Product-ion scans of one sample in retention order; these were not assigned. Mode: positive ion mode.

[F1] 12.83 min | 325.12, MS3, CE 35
# M/Z	RA
307.1979	1000
289.2354	953
144.7982	245
227.1336	186
166.0950	144
196.1157	128
290.1434	95
234.3792	67
242.0223	53

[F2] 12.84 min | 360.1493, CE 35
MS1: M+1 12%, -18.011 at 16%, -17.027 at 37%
# M/Z	RA
324.9349	1000
342.9414	397
342.2469	347
288.8069	96
306.8112	94
198.1068	35
162.8435	30
276.7830	29
180.0465	29
258.9768	25

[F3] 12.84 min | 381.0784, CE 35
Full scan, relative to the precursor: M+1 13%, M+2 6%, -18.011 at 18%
# M/Z	RA
363.1493	1000
218.9297	905
200.9737	552
311.7151	431
362.1799	284
291.0388	272
290.0767	256
205.0744	238
375.4149	186
247.2256	61
130.0770	59

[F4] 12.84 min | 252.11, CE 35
# M/Z	RA
234.0251	1000

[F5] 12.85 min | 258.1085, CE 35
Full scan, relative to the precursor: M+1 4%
# M/Z	RA
240.1147	1000
184.0179	244
228.1535	234
104.0000	163
172.0042	142
194.1161	73
198.1536	67
222.1897	63
230.1997	48
212.1358	44
170.0016	42
114.0500	23

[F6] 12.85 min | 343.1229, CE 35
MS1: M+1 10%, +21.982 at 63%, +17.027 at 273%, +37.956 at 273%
# M/Z	RA
324.9476	1000
326.0792	306
289.8758	231
324.3101	149
307.2872	74
162.8034	67
283.3239	38
335.3472	32
223.8427	29
288.7174	27
202.8571	27
277.8597	23
334.2390	21
179.9704	20

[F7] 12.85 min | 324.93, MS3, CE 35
# M/Z	RA
288.7831	1000
163.0370	667
307.2488	494
259.2122	373
145.3092	292
271.0504	227
192.5419	79

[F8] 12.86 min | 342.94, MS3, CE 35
# M/Z	RA
298.3419	1000
204.2739	551
323.7006	448
324.3172	426
305.6937	293
324.9703	182

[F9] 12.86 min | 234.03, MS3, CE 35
# M/Z	RA
216.0551	1000
198.0048	566
156.0620	359
168.0572	110
143.7802	21

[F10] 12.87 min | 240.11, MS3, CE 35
# M/Z	RA
194.0766	1000
222.1308	276
182.0945	170
212.1391	149
167.9884	105
198.1549	73
197.1454	56
164.0635	48
170.1067	38
195.9203	35
166.1442	27
178.2140	27

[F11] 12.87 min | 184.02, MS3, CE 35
# M/Z	RA
137.9829	1000
166.0558	650
156.0262	116

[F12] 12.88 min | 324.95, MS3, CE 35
# M/Z	RA
307.1231	1000
272.2773	656
281.1476	534
290.1591	511
237.1331	321
219.3358	258
288.9680	220

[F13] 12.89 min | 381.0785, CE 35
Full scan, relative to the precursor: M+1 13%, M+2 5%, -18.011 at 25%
# M/Z	RA
201.0447	1000
363.0294	924
219.0242	850
351.1689	69
356.3636	59
306.1770	55
344.2368	37
262.9714	31
362.1604	27

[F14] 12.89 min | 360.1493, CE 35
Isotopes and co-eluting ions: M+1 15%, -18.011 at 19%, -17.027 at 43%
# M/Z	RA
324.9840	1000
342.9384	650
342.1435	171
288.9105	110
324.2159	102
180.0421	62
306.8170	59
276.8627	53
258.9146	46
198.1358	36
162.9393	27

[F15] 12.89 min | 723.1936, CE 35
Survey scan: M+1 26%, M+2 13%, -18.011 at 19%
# M/Z	RA
642.0020	1000
561.3245	488
258.7863	478
639.0773	467
542.0414	460
381.3232	424
705.1747	413
304.0084	244
469.8508	219
602.1549	214
477.1451	210

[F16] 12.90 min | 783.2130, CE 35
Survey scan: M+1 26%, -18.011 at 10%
# M/Z	RA
579.4909	1000
306.3814	533

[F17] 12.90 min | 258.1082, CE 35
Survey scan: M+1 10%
# M/Z	RA
240.1884	1000
184.1070	328
172.0161	213
228.0399	198
103.9585	174
230.1443	73
212.0724	71
170.0909	67
194.1235	65
222.0387	40
132.0236	34
198.0110	27
114.0241	27
168.0291	21

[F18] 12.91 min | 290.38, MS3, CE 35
# M/Z	RA
200.3438	1000
209.1995	117

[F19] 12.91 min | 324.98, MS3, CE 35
# M/Z	RA
288.7458	1000
222.9986	155
144.6261	154
270.9117	132
247.1356	98
108.7321	46

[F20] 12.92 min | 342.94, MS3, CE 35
# M/Z	RA
324.3011	1000
270.4346	794
288.7855	735
188.0591	538
162.8459	427
222.0800	294
87.7185	252
230.1977	223
265.3538	191

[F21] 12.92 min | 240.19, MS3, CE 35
# M/Z	RA
194.0777	1000
222.1298	280
212.1421	189
168.0658	159
182.1475	100
164.0564	99
170.0742	59
197.9713	37
196.9594	34
176.1563	32
196.1331	24

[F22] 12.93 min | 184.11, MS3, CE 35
# M/Z	RA
138.0372	1000
166.0767	734
156.0285	200

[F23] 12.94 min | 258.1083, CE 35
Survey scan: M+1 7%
# M/Z	RA
240.1225	1000
184.0281	528
172.0854	264
104.0354	174
228.1613	125
170.0492	109
230.1598	106
222.1419	103
194.0659	62
212.1194	51
198.1196	42
114.0076	38
132.0055	35
166.0491	35
182.0775	27
116.0474	26
168.0823	23
196.1595	22

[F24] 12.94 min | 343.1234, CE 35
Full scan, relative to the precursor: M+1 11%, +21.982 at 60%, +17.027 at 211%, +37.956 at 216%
# M/Z	RA
324.8495	1000
290.0316	238
326.0114	218
162.8489	158
308.1094	140
289.0678	112
306.7984	103
258.8207	74
260.0320	63
180.8627	36
315.3174	34
271.8517	20

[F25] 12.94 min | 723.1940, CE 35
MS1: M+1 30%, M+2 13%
# M/Z	RA
560.5713	1000
542.2230	900
381.1459	778
439.0395	704
289.3411	435
604.3676	428
704.6275	427
543.7028	390
500.2639	332
705.3572	276
469.1729	243
396.1299	199
525.3482	146

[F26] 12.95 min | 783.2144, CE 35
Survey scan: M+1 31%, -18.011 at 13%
# M/Z	RA
384.3562	1000
612.1804	720
484.9989	524
729.5224	366
477.1075	139

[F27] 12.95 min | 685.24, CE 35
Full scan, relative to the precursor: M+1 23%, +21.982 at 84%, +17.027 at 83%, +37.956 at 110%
# M/Z	RA
667.3070	1000
649.1002	785
666.6359	700
594.4550	638
676.1411	573
343.0547	390
504.5505	368
522.5399	345
638.3505	302
523.4552	276
325.2173	260
445.6741	234
469.4927	215
648.2241	174
289.0116	169
513.6818	151
403.2578	89
342.2451	83
650.3828	83
325.9008	77
438.9963	65
487.8661	59
626.1148	59

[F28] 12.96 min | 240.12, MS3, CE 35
# M/Z	RA
194.0030	1000
222.0442	331
212.1795	213
167.9986	173
170.0882	106
182.1859	92
163.9548	76
196.0208	68
197.1714	36
198.2126	27
176.1337	25
165.8934	23
126.0742	22
177.9927	22

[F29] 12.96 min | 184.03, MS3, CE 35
# M/Z	RA
138.0744	1000
166.0839	856
156.1422	170

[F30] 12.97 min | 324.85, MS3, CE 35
# M/Z	RA
219.2306	1000
307.0811	883
245.0865	544
289.1196	458
255.1469	455
279.2360	351
236.2169	339
289.8839	276

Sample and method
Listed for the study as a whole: food metagenome, blank sample
Acquired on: LTQ-FT (Thermo Fisher Scientific)
This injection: organism: food metagenome; food: Lactic acid bacteria beverages
Data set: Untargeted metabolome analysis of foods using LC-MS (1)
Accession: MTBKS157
